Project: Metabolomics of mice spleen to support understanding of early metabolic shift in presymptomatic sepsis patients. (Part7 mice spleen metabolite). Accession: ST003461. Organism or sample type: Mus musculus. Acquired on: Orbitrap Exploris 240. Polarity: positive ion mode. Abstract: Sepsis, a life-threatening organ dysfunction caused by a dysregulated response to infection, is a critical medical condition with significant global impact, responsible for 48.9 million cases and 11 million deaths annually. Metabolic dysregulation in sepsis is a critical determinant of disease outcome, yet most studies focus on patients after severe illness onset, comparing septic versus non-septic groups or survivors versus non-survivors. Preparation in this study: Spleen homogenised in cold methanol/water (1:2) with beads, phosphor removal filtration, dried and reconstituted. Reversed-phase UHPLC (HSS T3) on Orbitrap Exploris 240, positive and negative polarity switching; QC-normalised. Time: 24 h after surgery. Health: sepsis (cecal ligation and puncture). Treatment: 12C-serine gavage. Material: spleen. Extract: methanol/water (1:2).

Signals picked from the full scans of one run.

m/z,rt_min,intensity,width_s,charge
891.111,6.29,4.4e5,3,-
520.252,6.29,4.1e5,3,3
246.170,6.29,3.4e5,3,-
515.355,6.29,3.3e5,5,-
754.098,6.29,3.3e5,3,-
891.312,6.29,3.1e5,3,-
641.604,6.29,2.9e5,3,-
779.874,6.29,2.4e5,2,-
527.282,6.29,2.1e5,3,-
765.416,6.29,1.7e5,3,-
757.420,6.30,1.7e6,3,3
275.160,6.30,1.5e6,3,-
507.912,6.30,9.1e5,3,-
643.300,6.30,8.1e5,3,2
518.558,6.30,7.4e5,3,3
568.567,6.30,6.2e5,3,-
555.314,6.30,5.8e5,4,2
890.911,6.30,4.1e5,3,-
659.268,6.30,3.7e5,3,2
70.313,6.30,3.3e5,3,-
607.307,6.30,3.1e5,3,-
451.267,6.30,2.8e5,3,-
397.245,6.30,2.6e5,4,-
496.573,6.30,2.5e5,3,-
423.260,6.30,2.1e5,3,-
764.746,6.30,1.9e5,3,-
561.320,6.31,9.0e5,3,2
403.714,6.31,8.4e5,3,-
761.364,6.31,7.7e5,3,2
777.333,6.31,6.5e5,3,2
358.207,6.31,5.5e5,3,-
315.132,6.31,5.0e5,3,-
527.355,6.31,5.0e5,3,-
786.434,6.31,3.2e5,5,3
227.175,6.31,3.0e5,5,-
83.431,6.31,2.9e5,3,-
169.086,6.31,2.8e5,5,-
330.213,6.31,2.5e5,3,-
788.323,6.31,2.5e5,3,-
791.771,6.31,2.1e5,3,-
638.358,6.31,1.7e5,4,-
324.189,6.32,1.4e6,3,-
213.160,6.32,1.3e6,3,-
658.690,6.32,1.2e6,3,3
532.371,6.32,9.4e5,2,-
441.788,6.32,6.1e5,3,2
743.792,6.32,3.8e5,3,-
430.302,6.32,3.5e5,3,-
520.963,6.32,3.5e5,3,-
477.251,6.32,2.7e5,3,-
346.713,6.32,2.6e5,3,-
211.144,6.32,1.8e5,4,-
743.910,6.33,1.9e6,3,2
267.134,6.33,1.8e6,3,-
330.142,6.33,1.7e6,3,1
132.102,6.33,8.4e5,3,-
496.276,6.33,6.8e5,3,3
552.337,6.33,6.3e5,3,-
331.095,6.33,6.0e5,3,-
185.165,6.33,5.1e5,3,-
239.137,6.33,4.9e5,3,-
232.168,6.33,4.6e5,3,-
187.108,6.33,4.4e5,5,-
338.148,6.33,4.1e5,4,-
886.475,6.33,3.6e5,2,-
727.585,6.33,3.6e5,3,-
289.116,6.33,3.2e5,3,-
579.312,6.33,3.0e5,2,-
596.355,6.33,2.9e5,3,3
500.355,6.33,2.0e5,7,-
896.786,6.33,1.9e5,3,-
678.338,6.33,1.8e5,3,-
563.261,6.33,1.7e5,6,-
380.218,6.34,1.7e6,3,1
665.321,6.34,1.5e6,3,2
381.729,6.34,1.2e6,3,2
781.770,6.34,1.1e6,3,3
295.165,6.34,1.0e6,3,-
486.569,6.34,1.0e6,3,3
729.350,6.34,8.5e5,3,2
664.858,6.34,7.9e5,3,2
527.892,6.34,7.7e5,3,-
665.109,6.34,7.5e5,3,2
492.298,6.34,6.5e5,3,2
269.095,6.34,6.3e5,3,-
673.093,6.34,6.2e5,3,2
672.843,6.34,4.9e5,3,2
527.692,6.34,4.6e5,3,-
575.085,6.34,4.1e5,3,-
528.093,6.34,4.1e5,3,-
432.282,6.34,4.1e5,3,-
909.228,6.34,4.1e5,3,-
727.383,6.34,4.0e5,3,-
391.200,6.34,3.7e5,4,-
475.277,6.34,2.7e5,2,-
678.589,6.34,1.7e5,3,-
468.104,6.34,1.7e5,3,-
259.105,6.35,1.7e6,3,-
681.372,6.35,1.6e6,3,2
557.946,6.35,1.6e6,3,3
574.641,6.35,1.0e6,3,3
397.261,6.35,1.0e6,3,2
836.414,6.35,4.9e5,3,2
353.722,6.35,4.6e5,3,-
183.102,6.35,3.2e5,7,-
907.826,6.35,2.9e5,3,3
586.580,6.35,2.6e5,3,-
417.217,6.35,2.2e5,3,-
517.269,6.36,1.8e6,3,2
546.267,6.36,1.5e6,3,2
681.121,6.36,1.1e6,3,2
693.831,6.36,9.3e5,3,2
292.129,6.36,7.3e5,3,-
481.751,6.36,7.1e5,3,2
462.890,6.36,7.0e5,3,3
844.126,6.36,6.9e5,2,-
199.144,6.36,6.3e5,3,-
839.120,6.36,5.2e5,3,3
844.460,6.36,4.7e5,3,-
629.843,6.36,4.6e5,3,2
633.346,6.36,4.2e5,3,-
633.096,6.36,4.0e5,2,2
461.215,6.36,3.3e5,5,2
630.093,6.36,3.2e5,3,-
530.895,6.36,2.7e5,3,-
418.265,6.36,2.7e5,4,-
172.133,6.36,2.4e5,3,-
686.866,6.36,2.2e5,3,2
564.796,6.36,1.9e5,3,-
699.633,6.36,1.8e5,3,-
662.867,6.37,1.8e6,3,2
327.201,6.37,1.3e6,3,-
627.833,6.37,5.7e5,3,2
699.131,6.37,5.3e5,3,-
657.429,6.37,5.2e5,3,-
668.613,6.37,3.6e5,3,-
530.495,6.37,3.3e5,3,-
698.881,6.37,3.3e5,3,2
667.735,6.37,3.0e5,3,-
883.487,6.37,3.0e5,3,3
418.891,6.37,2.8e5,3,-
404.193,6.38,1.5e6,3,-
329.150,6.38,1.2e6,3,-
272.186,6.38,9.5e5,3,-
483.293,6.38,8.8e5,3,-
333.156,6.38,7.3e5,3,-
319.140,6.38,7.0e5,3,-
723.732,6.38,5.7e5,3,3
400.255,6.38,5.1e5,3,-
451.212,6.38,5.0e5,3,-
426.175,6.38,4.9e5,2,-
681.837,6.38,4.7e5,3,-
287.137,6.38,3.7e5,3,-
262.119,6.38,3.4e5,3,-
582.775,6.40,1.5e6,3,2
433.879,6.40,1.4e6,3,3
188.152,6.40,8.2e5,3,-
684.876,6.40,7.1e5,3,2
384.549,6.40,6.6e5,3,3
596.791,6.40,5.5e5,3,2
512.584,6.40,5.1e5,3,3
495.769,6.40,4.6e5,3,-
523.229,6.40,4.5e5,3,-
253.164,6.40,4.4e5,3,-
684.625,6.40,4.0e5,3,2
530.316,6.40,3.8e5,3,-
801.423,6.40,3.4e5,3,3
811.450,6.40,2.8e5,3,-
760.736,6.40,2.7e5,3,-
736.713,6.40,2.6e5,3,3
295.129,6.41,1.8e6,3,1
547.257,6.41,1.5e6,3,2
500.783,6.41,6.3e5,3,2
332.218,6.41,4.9e5,3,-
439.266,6.41,4.8e5,3,-
601.319,6.41,4.7e5,3,2
601.570,6.41,4.5e5,3,-
354.200,6.41,4.1e5,3,-
734.118,6.41,3.9e5,2,2
726.131,6.41,3.5e5,8,2
512.751,6.41,3.4e5,3,2
774.860,6.41,3.4e5,3,-
756.417,6.41,3.0e5,4,-
458.309,6.41,2.1e5,3,-
557.402,6.41,1.8e5,3,-
202.084,6.42,1.7e6,3,-
163.075,6.42,1.7e6,3,-
301.119,6.42,9.7e5,3,-
576.912,6.42,7.7e5,3,-
261.127,6.42,7.2e5,5,-
413.761,6.42,6.9e5,3,-
576.712,6.42,6.8e5,3,-
960.515,6.42,6.7e5,3,3
121.065,6.42,6.5e5,3,-
726.384,6.42,6.1e5,3,2
279.137,6.42,6.1e5,3,-
577.113,6.42,6.0e5,3,-
581.790,6.42,5.8e5,3,2
583.351,6.42,5.3e5,3,3
131.049,6.42,4.7e5,3,-
734.367,6.42,3.4e5,3,-
611.838,6.42,3.1e5,3,2
590.309,6.42,2.6e5,3,-
739.612,6.42,1.7e5,3,-
692.361,6.43,7.8e5,3,1
306.145,6.43,7.0e5,4,-
390.740,6.44,8.5e5,3,2
371.228,6.44,7.7e5,6,-
402.233,6.44,7.7e5,3,-
412.259,6.44,7.2e5,3,3
529.370,6.44,4.4e5,3,-
594.355,6.44,4.3e5,3,-
661.359,6.44,4.2e5,3,-
393.211,6.44,3.7e5,3,-
366.202,6.44,3.4e5,7,-
347.171,6.44,3.1e5,3,-
326.207,6.44,2.8e5,5,-
388.184,6.44,2.7e5,3,-
701.564,6.44,2.4e5,3,-
85.384,6.45,1.8e6,2,-
794.906,6.45,1.8e6,3,2
877.205,6.45,1.5e6,3,2
202.078,6.45,1.4e6,14,1
302.150,6.45,1.2e6,3,-
876.954,6.45,1.1e6,3,2
876.703,6.45,8.2e5,3,-
701.765,6.45,8.1e5,3,-
579.716,6.45,7.5e5,3,-
672.010,6.45,7.2e5,3,3
514.731,6.45,5.5e5,3,2
742.647,6.45,4.6e5,3,-
701.966,6.45,4.4e5,3,-
317.147,6.45,4.0e5,6,-
705.389,6.45,3.9e5,3,3
742.396,6.45,3.8e5,3,-
203.086,6.45,3.7e5,14,-
529.938,6.45,3.7e5,2,-
537.600,6.45,3.7e5,3,-
85.382,6.45,3.1e5,3,-
85.327,6.45,3.1e5,3,-
730.383,6.45,2.3e5,4,-
647.116,6.45,2.3e5,3,-
374.239,6.45,2.2e5,3,-
555.362,6.45,2.0e5,3,-
410.261,6.45,1.8e5,3,-
724.643,6.46,1.7e6,3,-
554.330,6.46,1.5e6,3,1
724.142,6.46,1.2e6,3,1
596.834,6.46,9.9e5,3,-
234.134,6.46,8.3e5,3,-
303.132,6.46,8.0e5,3,-
644.341,6.46,7.0e5,4,2
579.916,6.46,5.7e5,3,-
763.398,6.46,5.1e5,3,-
491.575,6.46,4.3e5,3,-
81.070,6.46,4.0e5,3,-
579.515,6.46,3.8e5,3,-
965.520,6.46,3.5e5,3,-
642.666,6.46,3.5e5,3,-
127.075,6.46,3.0e5,3,-
334.140,6.46,2.8e5,4,-
600.358,6.46,2.7e5,3,-
802.431,6.46,2.5e5,5,-
171.101,6.46,2.0e5,4,-
472.277,6.47,1.2e6,3,1
652.854,6.47,7.7e5,3,2
596.584,6.47,6.0e5,3,2
205.083,6.47,5.2e5,5,-
726.378,6.47,5.0e5,3,-
467.562,6.47,4.7e5,2,3
421.256,6.47,4.6e5,3,-
316.223,6.47,3.9e5,3,-
600.823,6.47,3.5e5,3,-
650.307,6.47,3.3e5,3,-
156.102,6.47,2.8e5,3,-
583.377,6.47,2.8e5,5,2
567.290,6.48,1.3e6,3,3
159.092,6.48,9.9e5,3,-
595.663,6.48,8.5e5,2,3
117.070,6.48,8.1e5,5,-
819.123,6.48,5.6e5,3,3
346.137,6.48,5.5e5,3,-
718.880,6.48,5.2e5,3,2
553.776,6.48,4.3e5,3,-
324.156,6.48,4.3e5,3,-
940.747,6.48,2.6e5,4,-
612.321,6.48,2.5e5,3,3
748.134,6.50,8.5e5,4,-
848.810,6.50,4.3e5,3,-
185.128,6.50,3.7e5,3,-
356.161,6.50,3.6e5,3,-
688.844,6.50,3.6e5,3,-
732.368,6.50,3.6e5,3,2
784.288,6.50,3.1e5,3,-
849.144,6.50,2.9e5,2,-
538.269,6.50,2.7e5,5,-
472.324,6.50,1.9e5,3,-
748.385,6.51,8.2e5,3,-
600.336,6.51,6.9e5,3,3
569.377,6.51,6.9e5,3,-
438.551,6.51,6.5e5,3,3
657.324,6.51,5.7e5,3,2
776.102,6.51,5.6e5,3,3
373.281,6.51,5.5e5,3,-
747.884,6.51,5.4e5,3,1
316.127,6.51,4.9e5,3,-
421.212,6.51,4.0e5,3,-
559.671,6.51,3.8e5,3,3
585.830,6.51,3.4e5,3,-
598.709,6.51,2.4e5,3,-
521.281,6.51,1.9e5,3,3
528.935,6.52,1.7e6,3,3
646.034,6.52,1.1e6,3,3
790.661,6.52,5.7e5,3,2
790.409,6.52,4.2e5,3,2
320.124,6.52,3.4e5,3,-
793.401,6.52,3.0e5,3,2
632.931,6.52,2.9e5,3,-
794.164,6.52,2.6e5,3,2
635.533,6.52,2.6e5,4,-
632.530,6.52,2.4e5,3,-
800.448,6.52,2.3e5,3,-
635.733,6.52,1.7e5,3,-
772.904,6.52,1.7e5,3,-
287.137,6.53,1.6e6,3,-
401.287,6.53,1.1e6,3,-
387.260,6.53,1.1e6,3,-
309.145,6.53,8.4e5,3,-
174.149,6.53,7.1e5,3,-
533.348,6.53,6.3e5,3,-
446.260,6.53,5.2e5,3,-
618.098,6.53,5.2e5,3,-
166.086,6.53,5.1e5,3,-
618.349,6.53,4.2e5,3,-
72.081,6.53,3.6e5,6,-
823.460,6.53,3.6e5,3,3
495.293,6.53,3.0e5,3,-
424.753,6.53,2.9e5,3,-
409.242,6.53,2.6e5,3,-
666.430,6.53,1.8e5,3,-
487.290,6.53,1.8e5,4,-
918.474,6.54,1.7e6,3,3
297.127,6.54,1.4e6,3,-
770.918,6.54,1.4e6,3,2
614.076,6.54,1.1e6,3,-
771.169,6.54,1.1e6,3,-
613.826,6.54,9.4e5,3,2
451.219,6.54,8.1e5,6,1
770.667,6.54,6.3e5,3,1
571.962,6.54,5.5e5,3,3
694.853,6.54,5.1e5,3,-
818.098,6.54,4.9e5,3,3
666.097,6.54,4.9e5,3,-
616.936,6.54,4.6e5,2,-
665.846,6.54,4.6e5,3,2
717.705,6.54,3.9e5,3,3
674.082,6.54,3.8e5,3,-
673.830,6.54,3.7e5,3,2
695.104,6.54,3.5e5,3,-
614.577,6.54,3.2e5,3,-
528.683,6.54,2.8e5,3,-
73.401,6.54,2.8e5,3,-
551.688,6.54,2.4e5,3,-
837.427,6.54,2.4e5,3,-
528.482,6.54,2.2e5,3,-
887.461,6.54,2.0e5,3,3
837.176,6.54,2.0e5,3,-
73.373,6.54,1.8e5,3,-
642.833,6.55,9.7e5,3,2
642.582,6.55,7.4e5,3,2
856.775,6.55,3.9e5,3,3
381.724,6.55,3.3e5,3,-
631.717,6.55,3.1e5,3,3
703.089,6.55,2.8e5,3,-
334.732,6.55,2.7e5,3,-
449.240,6.55,2.0e5,3,-
418.265,6.55,2.0e5,3,-
285.124,6.56,1.5e6,3,-
164.074,6.56,9.3e5,3,-
580.294,6.56,8.7e5,3,3
320.161,6.56,4.7e5,3,-
372.202,6.56,4.3e5,3,-
590.969,6.56,2.5e5,3,-
503.324,6.56,2.3e5,3,-
786.447,6.56,2.2e5,3,-
524.634,6.56,2.0e5,3,-
345.213,6.56,2.0e5,5,-
253.152,6.57,1.2e6,3,-
334.176,6.57,8.7e5,3,-
575.778,6.57,8.6e5,3,2
369.153,6.57,6.8e5,3,-
434.947,6.57,6.2e5,3,3
651.917,6.57,6.1e5,3,-
347.172,6.57,5.8e5,3,-
435.211,6.57,2.8e5,3,-
554.986,6.57,2.2e5,3,-
282.142,6.58,1.7e6,3,-
120.081,6.58,1.4e6,3,-
260.160,6.58,1.4e6,3,-
483.238,6.58,1.1e6,3,2
